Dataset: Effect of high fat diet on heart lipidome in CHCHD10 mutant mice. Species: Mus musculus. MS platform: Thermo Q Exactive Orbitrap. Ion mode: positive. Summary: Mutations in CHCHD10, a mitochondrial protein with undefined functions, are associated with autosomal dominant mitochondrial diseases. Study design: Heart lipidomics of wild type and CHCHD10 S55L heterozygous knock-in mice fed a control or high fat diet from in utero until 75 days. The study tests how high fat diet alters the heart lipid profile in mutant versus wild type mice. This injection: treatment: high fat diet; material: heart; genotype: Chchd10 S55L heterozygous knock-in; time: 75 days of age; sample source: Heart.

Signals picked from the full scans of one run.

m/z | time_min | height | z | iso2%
998.943 | 26.00 | 4.2e5 | 1 | -
972.932 | 26.02 | 1.8e6 | 1 | 27
673.650 | 26.02 | 4.6e5 | 1 | 21
946.917 | 26.06 | 3.6e6 | 1 | 25
951.872 | 26.06 | 8.6e5 | 1 | 25
862.859 | 26.06 | 4.0e5 | 1 | 14
977.886 | 26.06 | 4.0e5 | 1 | 26
647.634 | 26.08 | 8.2e5 | 1 | 12
920.901 | 26.10 | 3.5e6 | 1 | 23
925.855 | 26.10 | 9.7e5 | 1 | 21
1016.956 | 26.10 | 7.3e5 | 1 | 34
990.941 | 26.15 | 1.2e6 | 1 | 30
621.618 | 26.15 | 6.0e5 | 1 | 12
894.885 | 26.17 | 1.4e6 | 1 | 20
899.840 | 26.17 | 5.0e5 | 1 | 18
965.930 | 26.17 | 3.9e5 | 1 | 15
974.949 | 26.40 | 6.4e5 | 1 | 26
948.933 | 26.46 | 8.8e5 | 1 | 24
922.918 | 26.52 | 3.6e5 | 1 | 23
1125.053 | 26.77 | 5.0e5 | 1 | 35
1127.069 | 27.17 | 3.6e5 | 1 | 38
1153.085 | 27.19 | 3.3e5 | 1 | 33
365.106 | 27.36 | 4.0e5 | - | -
900.802 | 27.38 | 1.8e6 | 1 | -
874.786 | 27.38 | 1.6e6 | 1 | -
834.601 | 27.38 | 1.2e6 | 1 | -
782.570 | 27.38 | 1.1e6 | - | -
758.570 | 27.38 | 1.0e6 | - | -
881.757 | 27.38 | 7.6e5 | 1 | -
907.772 | 27.38 | 7.1e5 | 1 | -
905.757 | 27.38 | 6.8e5 | 1 | -
760.585 | 27.38 | 6.7e5 | 1 | -
898.787 | 27.38 | 6.6e5 | - | -
768.555 | 27.38 | 6.4e5 | 1 | -
808.584 | 27.38 | 6.4e5 | - | -
879.742 | 27.38 | 6.1e5 | 1 | -
784.585 | 27.38 | 6.1e5 | - | -
553.390 | 27.38 | 5.3e5 | 1 | -
872.771 | 27.38 | 4.8e5 | 1 | -
926.817 | 27.38 | 4.0e5 | 1 | -
792.554 | 27.38 | 4.0e5 | - | -
928.832 | 27.38 | 3.9e5 | 1 | -
744.554 | 27.38 | 3.5e5 | - | -
924.802 | 27.38 | 3.3e5 | - | -
393.298 | 27.40 | 6.2e5 | 1 | -
430.914 | 27.42 | 8.1e5 | 1 | -
498.902 | 27.42 | 5.8e5 | - | -
566.889 | 27.42 | 5.2e5 | - | -
702.864 | 27.42 | 5.1e5 | - | -
497.480 | 27.42 | 4.4e5 | 2 | -
634.877 | 27.42 | 4.1e5 | - | -
770.852 | 27.42 | 3.6e5 | - | -
362.926 | 27.44 | 5.4e5 | - | -
331.989 | 27.44 | 4.0e5 | 3 | -
608.877 | 27.46 | 3.3e5 | - | -
923.745 | 27.50 | 1.1e6 | 1 | -
897.730 | 27.50 | 1.1e6 | 1 | -
921.729 | 27.50 | 1.0e6 | 1 | -
932.109 | 27.50 | 9.8e5 | - | -
895.714 | 27.50 | 9.5e5 | 1 | -
932.309 | 27.50 | 6.9e5 | - | -
919.713 | 27.50 | 5.0e5 | 1 | -
409.271 | 27.50 | 3.9e5 | 1 | -
893.698 | 27.50 | 3.5e5 | 1 | -
1116.604 | 27.50 | 3.4e5 | - | -
1119.034 | 27.50 | 3.2e5 | - | -
934.907 | 27.50 | 3.2e5 | 1 | 16
599.503 | 27.52 | 8.2e5 | 1 | -
813.685 | 27.52 | 7.5e5 | - | -
1164.384 | 27.52 | 6.9e5 | 2 | -
1164.634 | 27.52 | 6.5e5 | 2 | -
824.552 | 27.52 | 5.2e5 | - | -
777.093 | 27.52 | 4.7e5 | - | -
776.592 | 27.52 | 4.0e5 | 3 | -
871.714 | 27.52 | 3.7e5 | 1 | -
826.566 | 27.52 | 3.5e5 | - | -
879.818 | 27.52 | 3.4e5 | - | -
1121.318 | 27.52 | 3.3e5 | - | -
768.553 | 27.54 | 3.3e6 | 1 | 14
876.799 | 27.54 | 2.2e6 | 1 | -
902.815 | 27.54 | 2.1e6 | 1 | -
744.553 | 27.54 | 2.0e6 | 1 | 28
874.784 | 27.54 | 1.9e6 | 1 | -
766.536 | 27.54 | 1.7e6 | 1 | -
748.526 | 27.54 | 1.7e6 | 1 | 27
731.605 | 27.54 | 1.5e6 | 1 | -
766.573 | 27.54 | 1.4e6 | 1 | 24
792.588 | 27.54 | 1.0e6 | 1 | -
759.635 | 27.54 | 9.5e5 | 1 | 12
931.908 | 27.54 | 9.2e5 | 1 | -
742.537 | 27.54 | 9.1e5 | 1 | -
776.758 | 27.54 | 8.1e5 | 2 | -
753.613 | 27.54 | 8.0e5 | 1 | -
872.769 | 27.54 | 7.6e5 | 1 | -
740.522 | 27.54 | 7.5e5 | 1 | -
932.510 | 27.54 | 7.1e5 | - | -
1118.747 | 27.54 | 7.0e5 | 1 | -
776.557 | 27.54 | 6.1e5 | 1 | -
716.522 | 27.54 | 5.9e5 | 1 | -
800.578 | 27.54 | 5.7e5 | 1 | -
856.578 | 27.54 | 5.7e5 | 1 | -
772.584 | 27.54 | 5.7e5 | 1 | -
774.539 | 27.54 | 5.6e5 | - | -
935.507 | 27.54 | 5.1e5 | - | -
577.519 | 27.54 | 4.7e5 | - | -
931.506 | 27.54 | 4.6e5 | - | -
796.582 | 27.54 | 4.6e5 | 1 | -
752.558 | 27.54 | 4.6e5 | - | -
924.799 | 27.54 | 4.5e5 | 1 | -
926.815 | 27.54 | 4.3e5 | - | -
802.594 | 27.54 | 4.2e5 | 1 | -
838.559 | 27.54 | 3.9e5 | 1 | -
848.555 | 27.54 | 3.8e5 | - | -
801.683 | 27.54 | 3.7e5 | 1 | -
812.546 | 27.54 | 3.5e5 | - | -
808.582 | 27.56 | 4.7e6 | 1 | -
734.568 | 27.56 | 3.1e6 | 1 | 10
792.552 | 27.56 | 2.6e6 | 1 | -
832.582 | 27.56 | 1.3e6 | 1 | -
703.574 | 27.56 | 1.1e6 | 1 | 21
904.589 | 27.56 | 8.3e5 | 1 | 26
764.521 | 27.56 | 7.6e5 | 1 | -
627.534 | 27.56 | 6.9e5 | 1 | -
790.536 | 27.56 | 6.3e5 | 1 | -
780.551 | 27.56 | 5.6e5 | 1 | -
935.107 | 27.56 | 5.0e5 | - | -
790.572 | 27.56 | 4.7e5 | 1 | -
816.575 | 27.56 | 4.4e5 | 1 | -
724.526 | 27.56 | 3.8e5 | 1 | -
794.604 | 27.56 | 3.8e5 | - | -
603.534 | 27.56 | 3.7e5 | 1 | -
935.308 | 27.56 | 3.5e5 | - | -
1165.386 | 27.56 | 3.4e5 | - | -
836.546 | 27.56 | 3.3e5 | 1 | -
732.553 | 27.56 | 3.3e5 | - | -
806.568 | 27.58 | 5.8e6 | 1 | -
900.800 | 27.58 | 2.0e6 | 1 | -
787.666 | 27.58 | 9.0e5 | 1 | 14
898.784 | 27.58 | 8.9e5 | 1 | -
931.708 | 27.58 | 8.0e5 | - | -
850.784 | 27.58 | 6.6e5 | 1 | 29
848.769 | 27.58 | 6.2e5 | 1 | -
815.696 | 27.58 | 4.7e5 | - | -
928.830 | 27.58 | 4.7e5 | 1 | -
756.552 | 27.58 | 4.1e5 | 1 | -
814.687 | 27.58 | 3.9e5 | - | -
636.555 | 27.58 | 3.4e5 | 1 | -
804.551 | 27.58 | 3.3e5 | 1 | -
524.371 | 27.58 | 3.2e5 | - | -
638.571 | 27.58 | 3.2e5 | 1 | -
830.567 | 27.60 | 6.6e5 | 1 | -
812.654 | 27.60 | 4.9e5 | - | -
930.845 | 27.60 | 4.0e5 | 1 | -
927.817 | 27.60 | 3.5e5 | - | -
